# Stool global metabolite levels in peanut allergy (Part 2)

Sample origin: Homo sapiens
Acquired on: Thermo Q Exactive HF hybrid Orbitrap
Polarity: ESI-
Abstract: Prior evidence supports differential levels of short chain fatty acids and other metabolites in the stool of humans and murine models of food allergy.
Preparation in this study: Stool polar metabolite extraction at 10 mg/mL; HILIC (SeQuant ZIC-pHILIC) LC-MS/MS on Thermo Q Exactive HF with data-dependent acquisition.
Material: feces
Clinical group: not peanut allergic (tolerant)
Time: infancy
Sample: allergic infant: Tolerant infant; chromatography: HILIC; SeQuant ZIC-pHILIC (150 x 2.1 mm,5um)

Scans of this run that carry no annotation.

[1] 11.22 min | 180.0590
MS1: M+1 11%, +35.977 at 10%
mz[58.0049]=40
mz[59.0128]=1000
mz[60.0161]=506
mz[71.0128]=544
mz[72.0162]=587
mz[72.9917]=40
mz[89.0233]=416
mz[90.0267]=343
mz[96.0158]=41
mz[101.0233]=37
mz[102.0266]=150
mz[114.0268]=73
mz[120.0369]=51
mz[134.0392]=37
mz[134.0494]=48
mz[159.0664]=39

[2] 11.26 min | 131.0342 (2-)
mz[54.1258]=144
mz[57.0332]=134
mz[70.5131]=101
mz[71.0124]=185
mz[73.0281]=466
mz[73.4778]=93
mz[74.0236]=119
mz[76.8897]=114
mz[77.9427]=101
mz[85.0285]=1000
mz[85.0644]=415
mz[86.3635]=107
mz[96.2263]=125
mz[101.6519]=131
mz[106.0140]=106
mz[113.0231]=470
mz[133.9952]=135
mz[134.0062]=97

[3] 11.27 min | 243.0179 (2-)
mz[59.0125]=13
mz[61.9873]=92
mz[62.9842]=7
mz[71.0128]=21
mz[79.9563]=263
mz[80.9641]=66
mz[114.0550]=34
mz[128.0343]=10
mz[225.0072]=15
mz[243.0182]=1000

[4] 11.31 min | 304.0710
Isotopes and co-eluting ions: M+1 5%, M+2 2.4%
mz[79.9563]=279
mz[124.0066]=1000

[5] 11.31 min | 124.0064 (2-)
mz[79.9563]=791
mz[124.0066]=1000

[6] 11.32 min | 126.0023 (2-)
mz[81.9521]=721
mz[81.9602]=99
mz[126.0022]=1000

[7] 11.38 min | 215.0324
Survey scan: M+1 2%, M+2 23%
mz[58.8920]=485
mz[59.8950]=523
mz[76.9344]=1000
mz[76.9389]=903
mz[76.9438]=798
mz[76.9964]=766
mz[77.0397]=534
mz[77.9508]=579
mz[84.0877]=549
mz[84.0930]=732
mz[84.0989]=679
mz[107.8870]=691
mz[134.0098]=756
mz[173.0902]=753
mz[215.0308]=577

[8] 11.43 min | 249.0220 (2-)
mz[79.9563]=243
mz[124.0065]=1000

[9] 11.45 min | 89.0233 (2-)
mz[58.0048]=9
mz[58.7286]=6
mz[59.0128]=243
mz[67.4935]=7
mz[67.4976]=7
mz[67.5427]=7
mz[70.2727]=8
mz[70.2770]=10
mz[70.3348]=8
mz[70.3387]=11
mz[70.4032]=6
mz[71.0128]=134
mz[72.9917]=37
mz[73.2932]=7
mz[76.5412]=7
mz[76.5873]=7
mz[76.5922]=10
mz[76.6291]=8
mz[76.6424]=8
mz[77.9480]=8
mz[80.0170]=7
mz[80.0336]=9
mz[83.7127]=11
mz[86.3667]=11
mz[87.0074]=13
mz[89.0234]=1000
mz[96.2341]=7
mz[100.1311]=6

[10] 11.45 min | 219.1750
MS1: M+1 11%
mz[58.9347]=9
mz[77.9389]=9
mz[107.0194]=9
mz[107.8773]=7
mz[155.9960]=11
mz[156.0082]=9
mz[184.2125]=7
mz[219.1755]=1000

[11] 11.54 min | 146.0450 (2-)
mz[102.0551]=1000
mz[128.0345]=564
mz[146.0451]=557

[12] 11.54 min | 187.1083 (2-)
mz[58.0287]=31
mz[143.1184]=84
mz[145.0976]=1000
mz[187.1087]=452

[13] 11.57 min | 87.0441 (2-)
mz[58.9348]=36
mz[60.1988]=34
mz[66.2293]=35
mz[70.1942]=33
mz[72.0473]=31
mz[73.1122]=31
mz[73.1282]=36
mz[76.3539]=59
mz[79.7821]=47
mz[79.8485]=38
mz[83.4360]=34
mz[83.4523]=53
mz[83.5228]=52
mz[83.5497]=38
mz[87.0442]=1000
mz[91.5829]=41
mz[91.5891]=53
mz[91.6706]=40
mz[96.1003]=39
mz[96.1073]=39
mz[96.2277]=57

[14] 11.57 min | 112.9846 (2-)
mz[68.9947]=1000
mz[85.0287]=140
mz[112.9845]=51

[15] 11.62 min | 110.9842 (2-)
mz[78.9580]=1000
mz[110.9843]=45

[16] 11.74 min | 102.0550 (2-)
mz[52.8803]=20
mz[63.4169]=21
mz[64.4127]=24
mz[69.7862]=19
mz[70.0858]=22
mz[70.6924]=25
mz[72.9281]=24
mz[72.9954]=19
mz[79.5231]=24
mz[79.5488]=26
mz[83.2028]=31
mz[83.2078]=27
mz[83.2303]=19
mz[84.0443]=38
mz[86.3609]=27
mz[102.0551]=1000
mz[105.9107]=24
mz[107.8732]=25

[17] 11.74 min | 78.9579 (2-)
mz[78.9581]=1000

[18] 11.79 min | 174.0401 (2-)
mz[58.0287]=282
mz[59.0127]=184
mz[71.0128]=60
mz[88.0394]=1000
mz[96.9922]=39
mz[112.0395]=71
mz[114.0188]=275
mz[115.0027]=166
mz[130.0501]=411
mz[156.0296]=106
mz[174.0403]=635

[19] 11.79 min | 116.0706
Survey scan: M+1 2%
mz[72.8927]=13
mz[73.0418]=14
mz[77.9358]=24
mz[107.8736]=22
mz[116.0708]=1000

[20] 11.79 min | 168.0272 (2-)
mz[50.7291]=6
mz[54.4145]=6
mz[58.9345]=7
mz[63.9101]=6
mz[70.6928]=7
mz[76.8388]=7
mz[76.8621]=7
mz[86.9692]=7
mz[96.4505]=7
mz[98.0237]=15
mz[100.0394]=285
mz[124.0061]=8
mz[133.8144]=8
mz[134.7629]=7
mz[140.0322]=57
mz[142.0479]=10
mz[150.0169]=15
mz[152.3026]=6
mz[156.0721]=9
mz[156.0862]=6
mz[168.0274]=1000
mz[184.0217]=9

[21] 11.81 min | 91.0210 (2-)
mz[59.0127]=45
mz[59.9662]=112
mz[74.9897]=1000
mz[75.9610]=45
mz[91.0210]=169
mz[93.0003]=741

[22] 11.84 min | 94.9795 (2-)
mz[76.9690]=1000
mz[94.9796]=419

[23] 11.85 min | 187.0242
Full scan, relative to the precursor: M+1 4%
mz[99.0442]=290
mz[115.0392]=57
mz[125.0236]=1000
mz[143.0343]=135
mz[143.0534]=67
mz[145.0971]=32
mz[187.0247]=347

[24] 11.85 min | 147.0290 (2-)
mz[57.0335]=29
mz[58.9314]=27
mz[70.6255]=27
mz[70.6915]=33
mz[71.0127]=31
mz[73.6425]=28
mz[73.6842]=35
mz[75.0077]=902
mz[76.8287]=31
mz[76.8787]=34
mz[76.9237]=41
mz[80.3332]=35
mz[83.9689]=29
mz[84.0510]=41
mz[85.0284]=186
mz[86.3522]=28
mz[87.0078]=247
mz[88.0757]=39
mz[89.0235]=590
mz[96.2138]=28
mz[102.0551]=268
mz[103.0392]=368
mz[103.0585]=1000
mz[129.0380]=805
mz[133.8906]=49
mz[147.0287]=816
mz[156.1737]=52
mz[168.2368]=24

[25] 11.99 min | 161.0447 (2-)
mz[57.0333]=53
mz[59.0128]=314
mz[69.0334]=20
mz[70.6943]=14
mz[71.0128]=266
mz[71.0491]=176
mz[73.0284]=173
mz[76.8316]=14
mz[76.8850]=18
mz[81.0333]=47
mz[83.0129]=77
mz[85.0285]=329
mz[86.3610]=14
mz[87.0077]=52
mz[89.0237]=83
mz[95.0126]=20
mz[97.0286]=105
mz[99.0442]=270
mz[101.0235]=256
mz[107.8755]=14
mz[113.0236]=91
mz[115.0392]=80
mz[117.0547]=231
mz[131.0341]=281
mz[134.0141]=14
mz[143.0343]=518
mz[156.3039]=18
mz[161.0450]=1000

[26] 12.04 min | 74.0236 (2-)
mz[74.0237]=1000
mz[76.1605]=6
mz[79.5784]=5
mz[79.5839]=6
mz[83.1424]=5
mz[83.1932]=5
mz[83.2049]=5
mz[83.2440]=7
mz[86.3563]=5
mz[87.1621]=7
mz[87.1869]=7

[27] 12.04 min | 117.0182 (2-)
mz[73.0285]=1000
mz[99.0079]=102
mz[117.0184]=305

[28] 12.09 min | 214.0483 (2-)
mz[78.9580]=782
mz[140.0110]=460
mz[152.9952]=165
mz[214.0487]=1000

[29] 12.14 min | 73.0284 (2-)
mz[54.1292]=9
mz[56.3872]=7
mz[58.9389]=9
mz[67.7005]=9
mz[70.4471]=9
mz[70.4653]=8
mz[70.5519]=10
mz[70.6466]=8
mz[70.6714]=8
mz[73.0284]=1000
mz[80.2213]=9
mz[86.3650]=7

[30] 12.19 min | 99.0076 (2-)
mz[50.2087]=33
mz[55.0178]=221
mz[58.9376]=41
mz[67.8623]=33
mz[67.8667]=32
mz[71.0126]=139
mz[73.9099]=30
mz[77.9487]=39
mz[80.4393]=34
mz[80.4460]=37
mz[84.0090]=45
mz[84.1486]=41
mz[86.3674]=32
mz[88.0279]=34
mz[88.1055]=30
mz[89.7735]=36
mz[99.0078]=1000
mz[107.8856]=35
mz[114.6319]=34
mz[115.2487]=33
mz[119.0285]=33

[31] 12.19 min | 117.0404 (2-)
mz[73.0285]=1000
mz[99.0078]=112

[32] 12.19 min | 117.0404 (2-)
mz[73.0285]=1000
mz[99.0077]=104

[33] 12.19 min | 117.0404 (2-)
mz[73.0285]=1000
mz[99.0077]=104

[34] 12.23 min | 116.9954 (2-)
mz[73.0285]=1000
mz[99.0078]=102

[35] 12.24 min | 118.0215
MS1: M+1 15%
mz[73.0284]=351
mz[74.0318]=1000
mz[100.0112]=138
mz[118.0218]=409

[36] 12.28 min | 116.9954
mz[73.0285]=1000
mz[99.0078]=115

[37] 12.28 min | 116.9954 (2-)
mz[73.0285]=1000
mz[99.0078]=100

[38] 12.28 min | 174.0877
mz[131.0818]=1000
mz[174.0876]=26

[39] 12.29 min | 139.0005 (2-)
mz[55.4929]=14
mz[58.9368]=20
mz[67.9731]=17
mz[70.6960]=17
mz[72.9773]=15
mz[73.0283]=85
mz[77.8107]=15
mz[77.9462]=18
mz[79.4378]=16
mz[79.6758]=21
mz[79.6811]=18
mz[83.3402]=20
mz[83.3650]=19
mz[83.3839]=17
mz[86.3661]=18
mz[86.9688]=22
mz[87.1500]=22
mz[95.8572]=19
mz[107.8807]=21
mz[120.9900]=24
mz[124.3545]=15
mz[124.6782]=16
mz[139.0005]=1000
mz[157.5331]=15

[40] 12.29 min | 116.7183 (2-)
mz[73.0284]=1000
mz[99.0077]=95

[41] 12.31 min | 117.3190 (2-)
mz[73.0284]=338
mz[74.0318]=1000
mz[100.0110]=145

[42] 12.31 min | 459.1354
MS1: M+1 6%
mz[73.0284]=184
mz[99.0073]=22
mz[117.0184]=1000

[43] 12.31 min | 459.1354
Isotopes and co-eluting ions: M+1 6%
mz[73.0285]=232
mz[117.0184]=1000
mz[300.3750]=48

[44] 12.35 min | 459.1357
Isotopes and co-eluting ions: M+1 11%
mz[73.0285]=208
mz[117.0184]=1000

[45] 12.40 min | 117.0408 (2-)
mz[73.0285]=1000
mz[99.0078]=106

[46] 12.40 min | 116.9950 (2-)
mz[73.0285]=1000
mz[99.0078]=114

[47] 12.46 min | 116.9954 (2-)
mz[73.0285]=1000
mz[99.0078]=115

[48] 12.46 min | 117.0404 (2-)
mz[73.0285]=1000
mz[99.0078]=99

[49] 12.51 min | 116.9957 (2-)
mz[73.0285]=1000
mz[99.0078]=98

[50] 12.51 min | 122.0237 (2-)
mz[57.4212]=57
mz[67.8047]=59
mz[70.7368]=73
mz[70.7641]=63
mz[73.7607]=57
mz[73.7776]=113
mz[73.9004]=59
mz[73.9057]=55
mz[74.2518]=68
mz[75.5325]=64
mz[77.2040]=62
mz[78.0335]=274
mz[84.0096]=72
mz[84.2211]=64
mz[94.0289]=561
mz[96.2280]=62
mz[97.0267]=70
mz[101.7015]=71
mz[122.0238]=1000
mz[134.0717]=106

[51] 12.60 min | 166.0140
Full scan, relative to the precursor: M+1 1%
mz[78.0337]=46
mz[79.9563]=60
mz[94.0289]=39
mz[122.0239]=1000
mz[166.0142]=51
